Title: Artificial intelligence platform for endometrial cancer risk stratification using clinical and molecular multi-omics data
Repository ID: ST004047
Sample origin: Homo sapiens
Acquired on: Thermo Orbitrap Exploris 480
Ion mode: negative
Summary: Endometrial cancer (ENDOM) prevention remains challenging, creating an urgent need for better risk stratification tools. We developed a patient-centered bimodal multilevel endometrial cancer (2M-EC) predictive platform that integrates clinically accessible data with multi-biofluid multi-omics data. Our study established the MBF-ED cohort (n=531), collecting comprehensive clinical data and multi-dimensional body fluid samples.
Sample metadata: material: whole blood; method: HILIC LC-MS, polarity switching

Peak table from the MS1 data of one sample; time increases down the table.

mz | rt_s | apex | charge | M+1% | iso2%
838.559 | 111 | 1.8e6 | 1 | 56 | -
140.035 | 111 | 1.4e6 | - | - | -
112.004 | 111 | 4.7e5 | - | - | -
469.352 | 111 | 4.6e5 | - | - | -
87.005 | 112 | 4.3e6 | - | - | -
866.549 | 112 | 2.3e6 | - | - | -
463.308 | 112 | 1.4e6 | - | - | -
128.072 | 112 | 1.4e6 | - | - | -
84.009 | 112 | 1.0e6 | - | - | -
457.353 | 112 | 6.8e5 | - | - | -
413.327 | 112 | 5.5e5 | - | - | -
85.004 | 113 | 9.0e5 | - | - | -
763.511 | 113 | 5.9e5 | - | - | -
606.445 | 113 | 4.5e5 | - | - | -
389.342 | 114 | 4.4e5 | - | - | -
588.435 | 114 | 5.2e5 | - | - | -
395.317 | 114 | 5.1e5 | - | - | -
120.020 | 114 | 4.5e5 | - | - | -
100.934 | 115 | 2.6e6 | - | - | -
512.404 | 115 | 9.2e5 | - | - | -
631.434 | 115 | 4.4e5 | - | - | -
345.280 | 115 | 4.4e5 | - | - | -
844.609 | 116 | 3.2e6 | - | - | -
762.507 | 116 | 1.3e6 | - | - | -
155.083 | 116 | 6.1e5 | - | - | -
210.088 | 116 | 5.4e5 | - | - | -
603.427 | 117 | 4.5e5 | - | - | -
842.591 | 118 | 7.9e6 | 1 | 49 | -
872.600 | 118 | 7.1e6 | 1 | 44 | -
768.553 | 118 | 4.9e6 | 1 | 46 | -
845.614 | 118 | 1.7e6 | - | - | -
361.104 | 118 | 7.1e5 | - | - | -
141.924 | 118 | 5.5e5 | - | - | -
770.569 | 118 | 2.5e6 | - | - | -
595.434 | 120 | 6.4e5 | - | - | -
224.023 | 120 | 1.1e6 | - | - | -
365.270 | 122 | 8.1e6 | 1 | 24 | -
197.007 | 122 | 6.0e6 | 1 | 8 | -
177.023 | 122 | 1.5e6 | - | - | -
244.182 | 122 | 5.6e5 | - | - | -
249.063 | 122 | 5.3e5 | - | - | -
509.288 | 122 | 1.4e6 | - | - | -
225.150 | 122 | 1.2e6 | - | - | -
771.573 | 122 | 1.2e6 | - | - | -
352.174 | 122 | 6.3e5 | - | - | -
201.957 | 122 | 4.6e5 | - | - | -
485.385 | 123 | 1.6e6 | - | - | -
321.280 | 124 | 5.1e5 | - | - | -
135.066 | 124 | 4.5e5 | - | - | -
830.592 | 125 | 6.6e5 | 1 | 48 | -
858.585 | 125 | 5.6e5 | - | - | -
117.056 | 126 | 3.0e6 | - | - | -
113.024 | 127 | 5.6e6 | 1 | 7 | -
99.009 | 127 | 3.7e6 | - | - | -
265.056 | 127 | 1.9e6 | - | - | -
846.579 | 128 | 7.9e6 | 1 | 32 | 9
818.586 | 128 | 6.7e6 | 1 | 30 | -
89.024 | 128 | 4.9e6 | - | - | -
115.040 | 128 | 5.0e6 | 1 | 10 | -
280.067 | 128 | 2.2e6 | - | - | -
166.994 | 128 | 1.4e6 | - | - | -
87.012 | 129 | 3.1e6 | - | - | -
192.049 | 129 | 6.7e5 | - | - | -
856.569 | 129 | 5.0e5 | - | - | -
799.560 | 129 | 4.5e5 | - | - | -
93.842 | 130 | 1.4e6 | - | - | -
90.732 | 130 | 1.4e6 | - | - | -
815.563 | 130 | 1.1e6 | - | - | -
93.954 | 130 | 7.6e5 | - | - | -
90.843 | 130 | 6.3e5 | - | - | -
954.568 | 130 | 5.5e5 | - | - | -
898.576 | 130 | 5.4e5 | - | - | -
961.628 | 130 | 4.4e5 | - | - | -
169.012 | 130 | 1.2e6 | - | - | -
109.041 | 130 | 5.1e5 | - | - | -
175.025 | 130 | 5.0e5 | - | - | -
255.124 | 130 | 4.7e5 | - | - | -
127.001 | 130 | 4.7e5 | - | - | -
113.024 | 131 | 6.5e6 | - | - | -
128.035 | 131 | 8.6e5 | - | - | -
86.025 | 131 | 8.4e5 | - | - | -
149.028 | 131 | 6.5e5 | - | - | -
131.035 | 131 | 5.0e5 | - | - | -
552.273 | 132 | 7.8e5 | - | - | -
820.596 | 132 | 5.0e5 | - | - | -
756.555 | 132 | 4.6e5 | - | - | -
507.273 | 132 | 1.3e6 | - | - | -
158.061 | 132 | 1.1e6 | - | - | -
528.273 | 132 | 9.5e5 | - | - | -
212.981 | 132 | 8.8e5 | - | - | -
697.481 | 132 | 4.8e5 | - | - | -
129.056 | 133 | 5.6e6 | - | - | -
814.560 | 133 | 2.4e6 | - | - | -
141.017 | 133 | 1.6e6 | - | - | -
874.615 | 133 | 1.1e6 | 1 | 43 | -
931.618 | 133 | 8.3e5 | 1 | 79 | 37
127.948 | 133 | 6.8e5 | - | - | -
504.273 | 134 | 1.2e6 | 1 | 27 | -
802.559 | 134 | 9.7e5 | 1 | 51 | -
227.054 | 134 | 6.2e5 | - | - | -
